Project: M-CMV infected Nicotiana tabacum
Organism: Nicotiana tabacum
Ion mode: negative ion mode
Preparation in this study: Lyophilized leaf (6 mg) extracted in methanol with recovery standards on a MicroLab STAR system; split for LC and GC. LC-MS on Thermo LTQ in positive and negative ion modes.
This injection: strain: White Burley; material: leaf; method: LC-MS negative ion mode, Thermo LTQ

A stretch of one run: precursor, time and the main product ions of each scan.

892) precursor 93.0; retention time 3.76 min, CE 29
#Product m/z, Int.
92.7, 100.00
61.9, 0.16

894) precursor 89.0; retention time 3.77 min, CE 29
#Product m/z, Int.
88.8, 100.00
87.9, 16.31

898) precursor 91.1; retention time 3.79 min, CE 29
#Product m/z, Int.
90.7, 100.00
88.9, 0.38
75.0, 0.10
72.9, 0.06

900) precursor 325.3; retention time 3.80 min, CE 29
#Product m/z, Int.
308.2, 18.81
307.2, 100.00
289.3, 9.29
281.1, 2.06
280.2, 4.76
279.1, 29.35
264.2, 10.93
263.1, 59.03
124.9, 2.03

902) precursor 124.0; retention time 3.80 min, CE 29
#Product m/z, Int.
123.8, 53.67
105.6, 9.64
104.8, 30.51
103.9, 8.11
91.8, 7.77
90.8, 4.26
79.8, 62.48
79.2, 31.24
61.8, 100.00
59.7, 7.44
58.8, 2.48

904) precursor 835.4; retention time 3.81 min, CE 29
#Product m/z, Int.
804.5, 23.79
803.4, 100.00
772.4, 4.51
771.5, 20.40
712.4, 2.70

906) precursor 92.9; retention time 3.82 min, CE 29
#Product m/z, Int.
92.7, 100.00
91.0, 0.30
59.9, 0.21

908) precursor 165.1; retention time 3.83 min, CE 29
#Product m/z, Int.
164.8, 21.97
149.8, 6.48
148.8, 32.13
148.1, 13.09
146.9, 100.00
146.2, 5.03
137.8, 4.98
136.9, 82.96
135.8, 17.38
134.9, 7.92
134.0, 9.29
132.8, 21.56
131.8, 8.14
120.9, 23.43
118.7, 8.34
117.8, 7.56
104.9, 6.35
101.8, 16.33
100.9, 17.76
99.7, 7.90
92.9, 16.49
92.0, 4.60
86.9, 6.34
83.8, 6.82
75.9, 9.06
74.8, 14.00
73.8, 15.93
60.7, 8.19

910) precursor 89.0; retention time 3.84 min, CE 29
#Product m/z, Int.
88.7, 100.00
87.8, 14.94

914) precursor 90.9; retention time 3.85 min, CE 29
#Product m/z, Int.
90.8, 100.00
89.0, 1.04
76.9, 0.11
76.1, 0.10
71.9, 0.24
70.9, 0.37

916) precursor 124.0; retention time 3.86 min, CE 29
#Product m/z, Int.
123.7, 58.48
105.9, 5.20
104.9, 26.57
103.8, 13.73
91.8, 8.50
90.8, 6.98
79.7, 76.23
77.0, 2.01
61.8, 100.00
59.8, 6.95

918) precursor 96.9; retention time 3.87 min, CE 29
#Product m/z, Int.
96.8, 100.00
52.7, 3.08

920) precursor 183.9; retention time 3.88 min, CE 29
#Product m/z, Int.
170.9, 9.48
165.9, 100.00
164.8, 77.59
163.8, 14.71
155.0, 20.18
154.0, 8.93
146.9, 22.69
145.9, 25.93
145.0, 14.77
141.0, 8.62
139.9, 26.17
139.1, 53.76
133.8, 14.00
133.0, 18.66
131.6, 8.25
123.9, 16.35
122.9, 14.04
120.8, 9.17
119.9, 14.60
115.8, 14.12
114.7, 21.23
110.1, 15.10
102.8, 8.30
92.9, 13.83
92.0, 12.59
90.9, 16.52
89.7, 15.50
88.9, 43.68

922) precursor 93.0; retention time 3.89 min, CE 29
#Product m/z, Int.
92.8, 100.00
92.1, 9.59

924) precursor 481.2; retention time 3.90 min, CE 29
#Product m/z, Int.
450.2, 9.20
449.1, 79.83
308.2, 4.54
307.1, 29.05
275.1, 13.71
231.1, 3.96
178.0, 3.14
173.9, 4.44
172.9, 100.00

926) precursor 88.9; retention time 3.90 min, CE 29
#Product m/z, Int.
88.7, 100.00
74.9, 0.10

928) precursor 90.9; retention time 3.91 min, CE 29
#Product m/z, Int.
90.8, 100.00
59.9, 0.20

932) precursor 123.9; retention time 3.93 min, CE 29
#Product m/z, Int.
123.8, 43.55
104.8, 23.66
103.8, 10.09
92.8, 5.71
91.9, 9.06
90.6, 5.15
79.6, 84.08
61.7, 100.00
59.7, 7.74

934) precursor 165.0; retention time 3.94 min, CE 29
#Product m/z, Int.
164.8, 34.13
149.9, 8.66
148.8, 100.00
148.2, 13.05
146.9, 73.05
146.1, 5.51
137.0, 57.91
136.0, 7.02
133.9, 5.36
132.9, 18.88
131.9, 5.17
121.0, 18.49
119.9, 6.23
118.9, 4.66
117.9, 3.77
102.8, 5.37
101.8, 15.49
101.0, 8.43
99.8, 3.75
92.9, 9.50
91.7, 4.34
90.7, 4.70
86.9, 4.44
75.8, 6.19
74.8, 14.60
73.9, 8.15
71.8, 3.07
60.7, 5.22

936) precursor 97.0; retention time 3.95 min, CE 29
#Product m/z, Int.
96.7, 100.00
52.8, 2.58

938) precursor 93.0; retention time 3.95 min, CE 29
#Product m/z, Int.
92.8, 100.00
77.0, 0.03
59.9, 0.02

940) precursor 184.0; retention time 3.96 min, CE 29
#Product m/z, Int.
184.2, 6.27
171.0, 8.52
167.0, 8.69
165.9, 100.00
164.9, 75.05
163.8, 7.46
155.0, 13.10
153.0, 10.13
151.9, 6.74
147.9, 6.14
146.9, 13.61
146.0, 26.49
141.0, 20.30
140.0, 22.34
138.9, 47.41
135.9, 5.87
132.8, 12.40
124.3, 15.98
122.8, 16.03
120.9, 20.91
119.9, 24.16
115.9, 24.30
114.7, 18.49
110.9, 6.40
91.8, 16.09
90.7, 14.16
88.9, 29.15
82.8, 5.66

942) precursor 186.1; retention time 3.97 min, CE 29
#Product m/z, Int.
169.1, 6.43
168.0, 58.64
166.9, 100.00
165.8, 32.84
155.1, 11.54
149.0, 18.53
147.9, 41.50
146.8, 40.82
146.1, 10.37
144.9, 6.02
141.9, 5.26
141.1, 27.49
140.0, 7.71
136.0, 8.19
134.9, 6.24
124.9, 44.21
123.9, 38.43
123.1, 24.27
121.8, 14.78
116.9, 7.98
116.0, 13.60
114.9, 4.57
92.8, 21.06
91.9, 18.51
90.8, 14.93
89.8, 14.69
88.8, 7.46
72.8, 8.76

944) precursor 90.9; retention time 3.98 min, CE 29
#Product m/z, Int.
90.8, 100.00
88.9, 0.35
73.0, 0.08
71.9, 0.25
58.9, 0.15

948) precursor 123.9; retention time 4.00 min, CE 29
#Product m/z, Int.
123.9, 71.34
104.9, 17.92
103.9, 6.02
92.7, 2.74
91.8, 4.90
90.7, 4.24
79.6, 72.72
61.7, 100.00
59.6, 3.27

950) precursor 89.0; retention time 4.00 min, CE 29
#Product m/z, Int.
88.8, 100.00
74.9, 0.33

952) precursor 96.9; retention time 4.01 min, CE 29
#Product m/z, Int.
96.7, 100.00
52.7, 2.93

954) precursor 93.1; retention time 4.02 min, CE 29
#Product m/z, Int.
92.8, 100.00
62.0, 0.16
60.9, 0.40

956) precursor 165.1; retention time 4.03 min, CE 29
#Product m/z, Int.
164.9, 30.49
149.9, 13.21
148.8, 70.61
148.1, 11.83
146.9, 100.00
146.0, 5.08
137.6, 5.30
136.8, 82.47
135.7, 21.58
133.8, 8.97
132.8, 17.80
132.1, 7.91
120.8, 25.24
120.0, 7.26
118.8, 11.05
117.8, 5.11
115.0, 5.53
102.7, 8.44
101.8, 17.20
100.8, 10.62
93.0, 15.08
92.1, 6.09
86.7, 11.40
84.8, 5.36
75.8, 6.38
74.9, 21.02
73.9, 19.81
60.9, 6.27

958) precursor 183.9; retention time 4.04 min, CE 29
#Product m/z, Int.
170.9, 18.70
166.0, 73.93
165.0, 100.00
164.0, 17.63
155.0, 16.93
153.9, 22.41
152.9, 26.00
147.8, 13.96
147.0, 23.99
145.9, 39.38
144.9, 25.42
141.0, 11.76
140.0, 21.62
139.0, 47.68
132.9, 22.61
131.8, 20.83
123.9, 17.08
120.9, 21.75
119.8, 15.87
114.7, 9.98
110.8, 9.00
102.9, 13.54
92.8, 10.68
91.9, 16.47
90.9, 13.01
89.9, 11.26
88.9, 57.47
68.8, 9.36
